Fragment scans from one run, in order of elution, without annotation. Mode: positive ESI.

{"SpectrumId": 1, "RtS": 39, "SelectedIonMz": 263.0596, "mass": [105.002, 114.007, 117.001, 126.007, 128.023, 140.004, 149.010, 154.018, 168.017, 177.007, 182.032, 190.987, 195.018, 208.997], "I": [14, 100, 13, 21, 23, 62, 21, 27, 11, 23, 19, 15, 11, 21]}

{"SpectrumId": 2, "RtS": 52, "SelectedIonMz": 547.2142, "mass": [144.080, 146.061, 159.091, 188.029, 188.070, 189.074, 190.075, 205.097, 206.101], "I": [2, 9, 4, 1, 100, 14, 1, 27, 4]}

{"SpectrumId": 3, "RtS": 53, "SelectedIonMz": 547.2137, "mass": [132.079, 144.078, 146.059, 147.061, 159.091, 188.070, 189.073, 190.071, 205.096, 206.101], "I": [1, 3, 9, 1, 3, 100, 14, 1, 30, 4]}

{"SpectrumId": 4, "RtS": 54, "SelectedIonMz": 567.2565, "mass": [132.082, 144.080, 146.059, 159.091, 170.059, 188.015, 188.070, 189.073, 190.077, 205.097, 206.101, 223.100, 385.148, 386.149], "I": [2, 2, 11, 2, 2, 1, 100, 17, 1, 29, 3, 1, 4, 1]}

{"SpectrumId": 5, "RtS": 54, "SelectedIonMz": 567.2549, "mass": [132.081, 144.082, 146.060, 159.092, 170.063, 188.071, 189.073, 205.097, 206.097, 385.147], "I": [2, 2, 8, 4, 1, 100, 13, 31, 4, 2]}

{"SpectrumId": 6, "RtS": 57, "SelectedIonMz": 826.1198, "mass": [188.070, 189.072, 203.053, 205.097, 206.101, 540.008, 622.029, 623.032, 624.030, 644.009], "I": [26, 3, 3, 14, 2, 1, 100, 15, 2, 1]}

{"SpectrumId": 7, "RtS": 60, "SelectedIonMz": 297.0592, "mass": [105.033, 120.079, 136.061, 137.062], "I": [18, 5, 100, 10]}

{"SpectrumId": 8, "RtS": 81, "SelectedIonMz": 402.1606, "mass": [117.031, 133.065, 135.078, 145.028, 153.083, 177.055, 178.059, 245.116], "I": [8, 6, 6, 36, 6, 100, 23, 7]}

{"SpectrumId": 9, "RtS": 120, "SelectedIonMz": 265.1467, "mass": [98.976, 105.071, 117.035, 119.088, 131.084, 134.037, 145.028, 145.099, 146.032, 149.060, 175.076, 177.054, 178.059, 183.115], "I": [9, 5, 14, 6, 7, 5, 71, 6, 7, 23, 7, 100, 5, 6]}

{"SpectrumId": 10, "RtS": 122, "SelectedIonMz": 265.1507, "mass": [89.038, 95.049, 98.977, 105.070, 111.044, 117.033, 131.086, 145.028, 146.030, 147.078, 149.057, 177.005, 177.054, 178.055], "I": [5, 4, 7, 5, 3, 25, 5, 100, 9, 4, 13, 3, 83, 9]}

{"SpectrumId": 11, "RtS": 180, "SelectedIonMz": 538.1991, "mass": [105.069, 109.027, 133.101, 134.103, 135.044, 145.026, 163.039, 164.041, 165.072, 177.053, 254.122, 255.127, 272.133, 520.189], "I": [5, 4, 45, 7, 7, 6, 100, 11, 12, 6, 28, 4, 12, 6]}

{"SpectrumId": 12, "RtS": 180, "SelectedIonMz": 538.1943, "mass": [105.070, 133.101, 134.105, 135.041, 145.027, 151.112, 160.039, 163.038, 164.042, 165.072, 177.056, 254.120, 255.126, 272.130], "I": [4, 41, 6, 6, 9, 3, 3, 100, 18, 11, 5, 15, 3, 5]}

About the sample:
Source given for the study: food metagenome
Mass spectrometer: maXis
Sample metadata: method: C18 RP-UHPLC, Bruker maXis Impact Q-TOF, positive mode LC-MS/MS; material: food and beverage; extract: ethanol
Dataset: Global Foodomics dataset 3500
Keywords: food
